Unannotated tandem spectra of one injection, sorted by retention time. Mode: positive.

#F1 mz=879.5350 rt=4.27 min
- Mz: 153.1347 ab: 8
- Mz: 209.1308 ab: 22
- Mz: 308.1935 ab: 19
- Mz: 309.1960 ab: 10
- Mz: 360.1926 ab: 12
- Mz: 376.2210 ab: 10
- Mz: 407.2693 ab: 11
- Mz: 473.2774 ab: 100
- Mz: 474.2794 ab: 37
- Mz: 572.3441 ab: 8

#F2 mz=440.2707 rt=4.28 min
- Mz: 120.0797 ab: 34
- Mz: 132.0846 ab: 33
- Mz: 181.1328 ab: 47
- Mz: 196.0948 ab: 24
- Mz: 209.1262 ab: 88
- Mz: 217.1324 ab: 19
- Mz: 308.1982 ab: 100
- Mz: 309.2006 ab: 43
- Mz: 388.4529 ab: 22
- Mz: 407.2714 ab: 92

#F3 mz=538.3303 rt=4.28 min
- Mz: 102.0681 ab: 18
- Mz: 133.0847 ab: 100
- Mz: 177.1067 ab: 18
- Mz: 271.1222 ab: 16
- Mz: 347.6771 ab: 15
- Mz: 393.2179 ab: 25
- Mz: 403.0205 ab: 14
- Mz: 451.2119 ab: 14
- Mz: 472.9213 ab: 15
- Mz: 497.4192 ab: 15

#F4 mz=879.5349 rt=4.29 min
- Mz: 209.1296 ab: 10
- Mz: 261.1183 ab: 7
- Mz: 308.1964 ab: 19
- Mz: 314.1864 ab: 6
- Mz: 342.1870 ab: 6
- Mz: 376.2203 ab: 7
- Mz: 473.1775 ab: 7
- Mz: 473.2765 ab: 100
- Mz: 474.2804 ab: 35
- Mz: 879.5469 ab: 7

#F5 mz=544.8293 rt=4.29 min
- Mz: 102.0691 ab: 36
- Mz: 124.0832 ab: 20
- Mz: 133.0858 ab: 100
- Mz: 134.0873 ab: 23
- Mz: 146.0954 ab: 20
- Mz: 177.1118 ab: 18
- Mz: 221.1346 ab: 21
- Mz: 273.0882 ab: 19
- Mz: 330.2056 ab: 17
- Mz: 449.4999 ab: 19

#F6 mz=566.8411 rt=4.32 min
- Mz: 102.0664 ab: 22
- Mz: 133.0836 ab: 100
- Mz: 146.0924 ab: 18
- Mz: 155.0991 ab: 30
- Mz: 177.1119 ab: 52
- Mz: 179.0304 ab: 17
- Mz: 207.0535 ab: 18
- Mz: 219.1199 ab: 21
- Mz: 401.0364 ab: 17
- Mz: 404.7432 ab: 22

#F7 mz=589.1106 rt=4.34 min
- Mz: 102.0623 ab: 25
- Mz: 112.0875 ab: 20
- Mz: 133.0854 ab: 100
- Mz: 152.0563 ab: 18
- Mz: 166.0875 ab: 20
- Mz: 177.1125 ab: 57
- Mz: 221.1368 ab: 62
- Mz: 549.5439 ab: 19
- Mz: 558.0073 ab: 21
- Mz: 569.3102 ab: 19

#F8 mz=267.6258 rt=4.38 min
- Mz: 110.0754 ab: 14
- Mz: 167.0587 ab: 17
- Mz: 185.0420 ab: 12
- Mz: 185.0735 ab: 23
- Mz: 186.0754 ab: 12
- Mz: 195.0469 ab: 13
- Mz: 198.0422 ab: 100
- Mz: 199.0488 ab: 14
- Mz: 210.0431 ab: 17
- Mz: 237.0222 ab: 11

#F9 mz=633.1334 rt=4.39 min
- Mz: 102.0645 ab: 17
- Mz: 113.0597 ab: 15
- Mz: 117.0857 ab: 13
- Mz: 124.0797 ab: 19
- Mz: 133.0862 ab: 100
- Mz: 146.0916 ab: 17
- Mz: 177.1118 ab: 58
- Mz: 179.0971 ab: 13
- Mz: 221.1398 ab: 21
- Mz: 232.1363 ab: 20

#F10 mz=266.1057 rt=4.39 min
- Mz: 108.0212 ab: 12
- Mz: 110.0710 ab: 21
- Mz: 143.0399 ab: 11
- Mz: 163.0303 ab: 12
- Mz: 167.0569 ab: 18
- Mz: 185.0719 ab: 10
- Mz: 198.0448 ab: 100
- Mz: 199.0482 ab: 21
- Mz: 200.0416 ab: 10
- Mz: 210.0448 ab: 20

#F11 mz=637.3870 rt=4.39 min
- Mz: 124.0828 ab: 23
- Mz: 130.0434 ab: 30
- Mz: 133.0864 ab: 100
- Mz: 146.0905 ab: 23
- Mz: 166.0901 ab: 26
- Mz: 177.1124 ab: 91
- Mz: 196.0903 ab: 22
- Mz: 199.0907 ab: 21
- Mz: 214.0492 ab: 26
- Mz: 602.0332 ab: 38

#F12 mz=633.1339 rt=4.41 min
- Mz: 102.0690 ab: 19
- Mz: 117.0999 ab: 17
- Mz: 133.0843 ab: 100
- Mz: 175.0954 ab: 29
- Mz: 177.1157 ab: 54
- Mz: 199.1158 ab: 18
- Mz: 221.1135 ab: 17
- Mz: 221.1418 ab: 28
- Mz: 557.1705 ab: 20
- Mz: 615.3779 ab: 16

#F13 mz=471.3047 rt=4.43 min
- Mz: 102.0899 ab: 100
- Mz: 123.1198 ab: 20
- Mz: 133.0786 ab: 23
- Mz: 152.0555 ab: 19
- Mz: 189.0448 ab: 36
- Mz: 233.7851 ab: 21
- Mz: 315.1656 ab: 22
- Mz: 362.9732 ab: 19
- Mz: 416.4677 ab: 23
- Mz: 471.3015 ab: 69

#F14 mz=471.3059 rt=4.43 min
- Mz: 102.0670 ab: 10
- Mz: 102.0910 ab: 100
- Mz: 108.0314 ab: 9
- Mz: 123.1169 ab: 55
- Mz: 128.1070 ab: 16
- Mz: 133.0840 ab: 15
- Mz: 139.0522 ab: 9
- Mz: 184.1736 ab: 12
- Mz: 277.0936 ab: 10
- Mz: 471.3086 ab: 26

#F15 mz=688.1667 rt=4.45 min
- Mz: 131.0791 ab: 11
- Mz: 133.0853 ab: 100
- Mz: 144.0763 ab: 17
- Mz: 177.1112 ab: 61
- Mz: 199.1215 ab: 20
- Mz: 219.1173 ab: 11
- Mz: 221.1372 ab: 28
- Mz: 303.9102 ab: 11
- Mz: 540.0078 ab: 11
- Mz: 622.0346 ab: 12

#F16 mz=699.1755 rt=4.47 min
- Mz: 102.0669 ab: 22
- Mz: 124.0797 ab: 27
- Mz: 133.0843 ab: 100
- Mz: 146.0925 ab: 11
- Mz: 166.0888 ab: 15
- Mz: 177.1147 ab: 29
- Mz: 178.1145 ab: 10
- Mz: 221.1379 ab: 25
- Mz: 263.1272 ab: 10
- Mz: 683.3406 ab: 11

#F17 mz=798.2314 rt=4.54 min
- Mz: 102.0645 ab: 39
- Mz: 124.0807 ab: 20
- Mz: 133.0840 ab: 100
- Mz: 144.0747 ab: 11
- Mz: 177.1094 ab: 89
- Mz: 199.1181 ab: 12
- Mz: 221.1348 ab: 21
- Mz: 237.1299 ab: 12
- Mz: 309.1897 ab: 24
- Mz: 535.0792 ab: 11

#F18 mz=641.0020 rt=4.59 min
- Mz: 102.0692 ab: 22
- Mz: 125.0668 ab: 24
- Mz: 133.0852 ab: 100
- Mz: 177.1156 ab: 44
- Mz: 251.3031 ab: 22
- Mz: 413.2706 ab: 23
- Mz: 416.1313 ab: 24
- Mz: 531.7739 ab: 27
- Mz: 581.7973 ab: 24
- Mz: 602.0203 ab: 67

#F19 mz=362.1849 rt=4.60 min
- Mz: 141.0225 ab: 7
- Mz: 167.0018 ab: 14
- Mz: 185.0118 ab: 100
- Mz: 203.0215 ab: 73
- Mz: 221.0337 ab: 52
- Mz: 248.1159 ab: 82
- Mz: 257.1203 ab: 13
- Mz: 267.0945 ab: 20
- Mz: 285.0978 ab: 12
- Mz: 351.1482 ab: 14

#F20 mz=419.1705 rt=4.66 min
- Mz: 119.0493 ab: 100
- Mz: 120.0486 ab: 15
- Mz: 143.0712 ab: 12
- Mz: 215.0282 ab: 10
- Mz: 230.8950 ab: 11
- Mz: 238.1376 ab: 11
- Mz: 251.1199 ab: 11
- Mz: 266.0997 ab: 9
- Mz: 293.0931 ab: 13
- Mz: 417.1030 ab: 9

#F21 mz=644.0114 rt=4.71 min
- Mz: 133.0864 ab: 49
- Mz: 146.0858 ab: 23
- Mz: 175.0825 ab: 21
- Mz: 177.1092 ab: 22
- Mz: 186.0571 ab: 19
- Mz: 306.9016 ab: 31
- Mz: 406.0521 ab: 17
- Mz: 453.1788 ab: 19
- Mz: 602.0148 ab: 100
- Mz: 644.0166 ab: 53

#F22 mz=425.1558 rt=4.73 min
- Mz: 136.0240 ab: 16
- Mz: 139.0786 ab: 12
- Mz: 185.0126 ab: 12
- Mz: 194.8587 ab: 11
- Mz: 203.0217 ab: 11
- Mz: 204.0709 ab: 14
- Mz: 207.0617 ab: 15
- Mz: 230.9606 ab: 11
- Mz: 379.1970 ab: 11
- Mz: 425.1561 ab: 100

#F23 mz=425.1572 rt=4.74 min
- Mz: 104.0532 ab: 14
- Mz: 119.0472 ab: 15
- Mz: 175.1974 ab: 18
- Mz: 179.0107 ab: 16
- Mz: 195.1039 ab: 15
- Mz: 224.1072 ab: 15
- Mz: 231.0203 ab: 15
- Mz: 297.9930 ab: 20
- Mz: 317.1580 ab: 17
- Mz: 425.1537 ab: 100

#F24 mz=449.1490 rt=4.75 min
- Mz: 151.0176 ab: 6
- Mz: 163.0152 ab: 15
- Mz: 175.0127 ab: 5
- Mz: 225.1954 ab: 10
- Mz: 243.0735 ab: 5
- Mz: 260.9923 ab: 6
- Mz: 337.0253 ab: 100
- Mz: 338.0306 ab: 18
- Mz: 393.0848 ab: 53
- Mz: 394.0921 ab: 10

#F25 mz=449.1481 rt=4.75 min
- Mz: 98.9821 ab: 5
- Mz: 141.0606 ab: 6
- Mz: 175.0148 ab: 12
- Mz: 225.1965 ab: 42
- Mz: 226.2016 ab: 5
- Mz: 337.0227 ab: 100
- Mz: 338.0284 ab: 11
- Mz: 393.0394 ab: 5
- Mz: 393.0834 ab: 57
- Mz: 394.0897 ab: 19

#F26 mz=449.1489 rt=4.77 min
- Mz: 119.0506 ab: 6
- Mz: 151.0153 ab: 9
- Mz: 163.0146 ab: 9
- Mz: 225.1947 ab: 41
- Mz: 239.0464 ab: 8
- Mz: 260.9905 ab: 7
- Mz: 337.0239 ab: 100
- Mz: 338.0318 ab: 13
- Mz: 393.0869 ab: 37
- Mz: 394.0933 ab: 11

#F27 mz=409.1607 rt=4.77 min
- Mz: 158.0596 ab: 14
- Mz: 169.0987 ab: 13
- Mz: 182.0421 ab: 14
- Mz: 216.1276 ab: 12
- Mz: 264.0822 ab: 16
- Mz: 290.0948 ab: 18
- Mz: 333.1520 ab: 15
- Mz: 345.8951 ab: 14
- Mz: 368.0806 ab: 12
- Mz: 409.1606 ab: 100

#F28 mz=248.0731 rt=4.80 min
- Mz: 136.0216 ab: 9
- Mz: 174.0377 ab: 16
- Mz: 175.0485 ab: 12
- Mz: 186.0319 ab: 11
- Mz: 188.0499 ab: 16
- Mz: 194.0829 ab: 9
- Mz: 202.0681 ab: 100
- Mz: 203.0709 ab: 8
- Mz: 213.0522 ab: 8
- Mz: 223.0879 ab: 6

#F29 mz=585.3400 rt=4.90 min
- Mz: 123.1212 ab: 13
- Mz: 159.0655 ab: 11
- Mz: 176.0946 ab: 12
- Mz: 202.1059 ab: 12
- Mz: 216.1241 ab: 100
- Mz: 347.0725 ab: 10
- Mz: 371.2130 ab: 17
- Mz: 481.0886 ab: 15
- Mz: 558.0182 ab: 15
- Mz: 585.3382 ab: 12

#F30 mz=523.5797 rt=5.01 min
- Mz: 102.9589 ab: 23
- Mz: 105.0721 ab: 34
- Mz: 140.9856 ab: 24
- Mz: 143.0011 ab: 36
- Mz: 165.0079 ab: 21
- Mz: 185.0223 ab: 23
- Mz: 203.0256 ab: 23
- Mz: 222.0439 ab: 21
- Mz: 409.1613 ab: 100
- Mz: 410.1564 ab: 40

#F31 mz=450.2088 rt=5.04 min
- Mz: 105.0639 ab: 30
- Mz: 132.0015 ab: 16
- Mz: 143.0765 ab: 18
- Mz: 188.1435 ab: 31
- Mz: 210.1209 ab: 18
- Mz: 330.1702 ab: 46
- Mz: 360.2546 ab: 21
- Mz: 390.1901 ab: 93
- Mz: 391.1948 ab: 29
- Mz: 450.2127 ab: 100

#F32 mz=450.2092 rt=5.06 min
- Mz: 144.0843 ab: 26
- Mz: 176.0552 ab: 14
- Mz: 188.1418 ab: 37
- Mz: 278.1681 ab: 13
- Mz: 282.1893 ab: 13
- Mz: 330.1738 ab: 28
- Mz: 337.0244 ab: 13
- Mz: 390.1876 ab: 100
- Mz: 391.1870 ab: 21
- Mz: 450.2061 ab: 36

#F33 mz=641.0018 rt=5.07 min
- Mz: 286.0910 ab: 20
- Mz: 304.9628 ab: 19
- Mz: 313.0916 ab: 20
- Mz: 352.1142 ab: 19
- Mz: 409.1693 ab: 21
- Mz: 410.1625 ab: 25
- Mz: 455.3438 ab: 24
- Mz: 540.0073 ab: 28
- Mz: 602.0209 ab: 100
- Mz: 640.9948 ab: 31

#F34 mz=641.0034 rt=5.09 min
- Mz: 180.9923 ab: 19
- Mz: 222.1431 ab: 18
- Mz: 317.1562 ab: 21
- Mz: 331.9507 ab: 19
- Mz: 409.1628 ab: 26
- Mz: 425.0908 ab: 21
- Mz: 447.0076 ab: 19
- Mz: 553.2432 ab: 18
- Mz: 602.0177 ab: 100
- Mz: 640.9954 ab: 37

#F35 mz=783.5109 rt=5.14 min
- Mz: 126.0545 ab: 50
- Mz: 144.0636 ab: 92
- Mz: 270.2466 ab: 12
- Mz: 350.2686 ab: 46
- Mz: 380.2831 ab: 35
- Mz: 398.2900 ab: 45
- Mz: 399.3018 ab: 23
- Mz: 409.1577 ab: 26
- Mz: 416.3015 ab: 100
- Mz: 417.3003 ab: 22

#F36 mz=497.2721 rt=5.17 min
- Mz: 155.0144 ab: 5
- Mz: 224.2363 ab: 39
- Mz: 225.2365 ab: 4
- Mz: 270.2393 ab: 23
- Mz: 270.3209 ab: 3
- Mz: 362.2056 ab: 3
- Mz: 369.2237 ab: 9
- Mz: 393.9704 ab: 3
- Mz: 437.2529 ab: 4
- Mz: 497.2721 ab: 100

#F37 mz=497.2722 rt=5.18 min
- Mz: 101.0199 ab: 10
- Mz: 105.0693 ab: 8
- Mz: 140.0770 ab: 9
- Mz: 147.0195 ab: 9
- Mz: 194.0976 ab: 9
- Mz: 224.2361 ab: 60
- Mz: 225.2401 ab: 13
- Mz: 270.2409 ab: 31
- Mz: 318.0116 ab: 11
- Mz: 497.2709 ab: 100

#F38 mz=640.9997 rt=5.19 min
- Mz: 102.0635 ab: 40
- Mz: 117.0918 ab: 33
- Mz: 169.9872 ab: 33
- Mz: 224.2364 ab: 41
- Mz: 241.1601 ab: 31
- Mz: 309.1291 ab: 34
- Mz: 314.2151 ab: 36
- Mz: 488.2220 ab: 34
- Mz: 602.0266 ab: 100
- Mz: 640.9919 ab: 45

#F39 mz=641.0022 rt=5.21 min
- Mz: 324.1789 ab: 15
- Mz: 327.2331 ab: 17
- Mz: 341.0789 ab: 19
- Mz: 346.1713 ab: 15
- Mz: 380.1916 ab: 14
- Mz: 515.2095 ab: 13
- Mz: 540.0051 ab: 15
- Mz: 602.0316 ab: 100
- Mz: 625.3308 ab: 15
- Mz: 641.0027 ab: 25

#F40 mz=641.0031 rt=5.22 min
- Mz: 133.0844 ab: 35
- Mz: 188.1534 ab: 21
- Mz: 194.0110 ab: 22
- Mz: 224.2364 ab: 27
- Mz: 270.2430 ab: 35
- Mz: 352.4263 ab: 20
- Mz: 365.1532 ab: 20
- Mz: 373.9862 ab: 20
- Mz: 602.0300 ab: 100
- Mz: 603.0125 ab: 30

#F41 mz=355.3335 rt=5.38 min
- Mz: 112.0781 ab: 28
- Mz: 183.0524 ab: 27
- Mz: 229.0735 ab: 24
- Mz: 283.1021 ab: 22
- Mz: 310.0982 ab: 87
- Mz: 311.1030 ab: 26
- Mz: 321.2921 ab: 21
- Mz: 338.3062 ab: 43
- Mz: 339.3008 ab: 21
- Mz: 355.3300 ab: 100

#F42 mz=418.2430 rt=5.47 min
- Mz: 111.0439 ab: 34
- Mz: 129.0527 ab: 19
- Mz: 155.0714 ab: 39
- Mz: 173.0811 ab: 100
- Mz: 174.0853 ab: 13
- Mz: 255.1581 ab: 15
- Mz: 273.1709 ab: 13
- Mz: 335.1298 ab: 13
- Mz: 401.2198 ab: 43
- Mz: 402.2154 ab: 11

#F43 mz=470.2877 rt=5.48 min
- Mz: 111.1150 ab: 10
- Mz: 155.0058 ab: 11
- Mz: 225.0728 ab: 5
- Mz: 226.2494 ab: 100
- Mz: 227.2504 ab: 16
- Mz: 272.2592 ab: 32
- Mz: 330.2624 ab: 9
- Mz: 410.1354 ab: 6
- Mz: 467.2302 ab: 18
- Mz: 468.2255 ab: 20

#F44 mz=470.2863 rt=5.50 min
- Mz: 98.9837 ab: 13
- Mz: 136.1170 ab: 11
- Mz: 226.2519 ab: 55
- Mz: 227.2599 ab: 17
- Mz: 272.2529 ab: 29
- Mz: 329.2184 ab: 9
- Mz: 329.2675 ab: 100
- Mz: 330.2754 ab: 26
- Mz: 467.2203 ab: 27
- Mz: 468.2226 ab: 28

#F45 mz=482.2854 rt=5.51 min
- Mz: 133.1000 ab: 15
- Mz: 155.0108 ab: 15
- Mz: 169.1057 ab: 15
- Mz: 181.0773 ab: 15
- Mz: 209.1564 ab: 86
- Mz: 226.2527 ab: 100
- Mz: 272.2616 ab: 32
- Mz: 293.1641 ab: 20
- Mz: 341.2700 ab: 15
- Mz: 378.7887 ab: 15

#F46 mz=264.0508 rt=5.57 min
- Mz: 97.0625 ab: 14
- Mz: 109.0086 ab: 5
- Mz: 136.0194 ab: 5
- Mz: 165.0131 ab: 5
- Mz: 166.9838 ab: 6
- Mz: 167.9934 ab: 100
- Mz: 168.9949 ab: 13
- Mz: 169.9881 ab: 7
- Mz: 192.9541 ab: 4
- Mz: 247.0721 ab: 4

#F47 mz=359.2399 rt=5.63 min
- Mz: 105.0329 ab: 3
- Mz: 106.0374 ab: 1
- Mz: 138.0653 ab: 1
- Mz: 149.0589 ab: 22
- Mz: 150.0618 ab: 2
- Mz: 185.1152 ab: 1
- Mz: 359.2393 ab: 100

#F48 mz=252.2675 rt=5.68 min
- Mz: 97.9906 ab: 7
- Mz: 109.0985 ab: 12
- Mz: 128.0646 ab: 12
- Mz: 167.9769 ab: 6
- Mz: 172.0853 ab: 6
- Mz: 184.2059 ab: 9
- Mz: 198.2184 ab: 7
- Mz: 199.0944 ab: 6
- Mz: 211.0979 ab: 7
- Mz: 252.2679 ab: 100

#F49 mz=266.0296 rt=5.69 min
- Mz: 119.0450 ab: 12
- Mz: 166.9839 ab: 28
- Mz: 167.9941 ab: 77
- Mz: 168.9849 ab: 18
- Mz: 169.9949 ab: 26
- Mz: 180.9969 ab: 17
- Mz: 224.0209 ab: 100
- Mz: 225.0208 ab: 23
- Mz: 226.0179 ab: 37
- Mz: 248.0175 ab: 17

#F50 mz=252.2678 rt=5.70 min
- Mz: 95.0826 ab: 11
- Mz: 115.9588 ab: 14
- Mz: 135.0121 ab: 12
- Mz: 167.9904 ab: 20
- Mz: 196.2059 ab: 14
- Mz: 199.0973 ab: 15
- Mz: 229.1129 ab: 33
- Mz: 238.2241 ab: 11
- Mz: 247.1236 ab: 19
- Mz: 252.2656 ab: 100

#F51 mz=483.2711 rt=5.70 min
- Mz: 98.9840 ab: 14
- Mz: 135.1133 ab: 7
- Mz: 155.0083 ab: 10
- Mz: 217.0774 ab: 4
- Mz: 237.2248 ab: 9
- Mz: 252.2684 ab: 34
- Mz: 298.0775 ab: 4
- Mz: 311.2571 ab: 100
- Mz: 312.2617 ab: 18
- Mz: 313.2643 ab: 7

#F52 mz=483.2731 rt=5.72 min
- Mz: 98.9846 ab: 22
- Mz: 155.0143 ab: 41
- Mz: 173.0187 ab: 10
- Mz: 174.0363 ab: 9
- Mz: 237.2206 ab: 9
- Mz: 252.2687 ab: 40
- Mz: 253.2596 ab: 10
- Mz: 253.2867 ab: 14
- Mz: 311.2527 ab: 100
- Mz: 312.2679 ab: 34

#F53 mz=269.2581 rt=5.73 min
- Mz: 98.0435 ab: 38
- Mz: 105.0320 ab: 38
- Mz: 107.0890 ab: 49
- Mz: 136.0036 ab: 39
- Mz: 158.1892 ab: 53
- Mz: 224.2391 ab: 100
- Mz: 226.0138 ab: 40
- Mz: 226.2472 ab: 66
- Mz: 252.2253 ab: 100
- Mz: 253.0096 ab: 38

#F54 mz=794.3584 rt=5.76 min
- Mz: 292.1649 ab: 7
- Mz: 292.2070 ab: 16
- Mz: 402.1394 ab: 6
- Mz: 437.0801 ab: 8
- Mz: 494.2639 ab: 7
- Mz: 614.2821 ab: 14
- Mz: 674.3129 ab: 6
- Mz: 734.3430 ab: 35
- Mz: 735.3471 ab: 14
- Mz: 794.3667 ab: 100

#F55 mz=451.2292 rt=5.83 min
- Mz: 100.1108 ab: 9
- Mz: 106.0642 ab: 17
- Mz: 132.0420 ab: 7
- Mz: 149.0674 ab: 6
- Mz: 297.1822 ab: 7
- Mz: 324.2076 ab: 20
- Mz: 353.2458 ab: 100
- Mz: 354.2470 ab: 19
- Mz: 367.2114 ab: 9
- Mz: 451.2269 ab: 45

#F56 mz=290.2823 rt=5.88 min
- Mz: 154.9373 ab: 24
- Mz: 161.1293 ab: 17
- Mz: 165.1678 ab: 15
- Mz: 172.0067 ab: 17
- Mz: 193.1205 ab: 14
- Mz: 198.2222 ab: 60
- Mz: 198.2443 ab: 17
- Mz: 202.1034 ab: 16
- Mz: 236.1648 ab: 24
- Mz: 249.1882 ab: 100

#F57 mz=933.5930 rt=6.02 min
- Mz: 313.2729 ab: 16
- Mz: 314.2787 ab: 5
- Mz: 339.2892 ab: 100
- Mz: 340.2918 ab: 21
- Mz: 341.2931 ab: 4
- Mz: 436.2796 ab: 5
- Mz: 454.2926 ab: 12
- Mz: 455.2886 ab: 4
- Mz: 480.3090 ab: 8
- Mz: 622.0300 ab: 5

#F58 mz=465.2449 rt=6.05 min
- Mz: 111.0802 ab: 4
- Mz: 167.0679 ab: 4
- Mz: 193.0921 ab: 4
- Mz: 275.1877 ab: 4
- Mz: 309.1102 ab: 4
- Mz: 313.2455 ab: 5
- Mz: 313.2743 ab: 31
- Mz: 381.6698 ab: 4
- Mz: 405.1996 ab: 5
- Mz: 465.2440 ab: 100

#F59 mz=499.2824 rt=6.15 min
- Mz: 267.1602 ab: 10
- Mz: 339.2575 ab: 7
- Mz: 339.2889 ab: 28
- Mz: 340.3003 ab: 8
- Mz: 379.2791 ab: 8
- Mz: 441.2354 ab: 17
- Mz: 457.2003 ab: 10
- Mz: 459.2471 ab: 100
- Mz: 475.2106 ab: 34
- Mz: 476.2105 ab: 8

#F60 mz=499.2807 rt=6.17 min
- Mz: 105.0696 ab: 6
- Mz: 120.0867 ab: 5
- Mz: 163.0785 ab: 6
- Mz: 195.0032 ab: 14
- Mz: 228.1982 ab: 6
- Mz: 293.1194 ab: 6
- Mz: 339.2856 ab: 35
- Mz: 441.2474 ab: 7
- Mz: 459.2430 ab: 100
- Mz: 475.2112 ab: 5

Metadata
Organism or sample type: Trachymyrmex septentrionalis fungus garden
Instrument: maXis
Study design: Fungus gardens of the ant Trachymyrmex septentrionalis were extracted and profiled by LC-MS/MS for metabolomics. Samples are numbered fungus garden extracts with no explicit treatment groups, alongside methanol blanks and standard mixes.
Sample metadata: material: fungus garden; method: C18 UHPLC, maXis Q-TOF ESI; extract: DCM:MeOH 2:1
Title: 20180213 NSF FGA metadata MassIVE
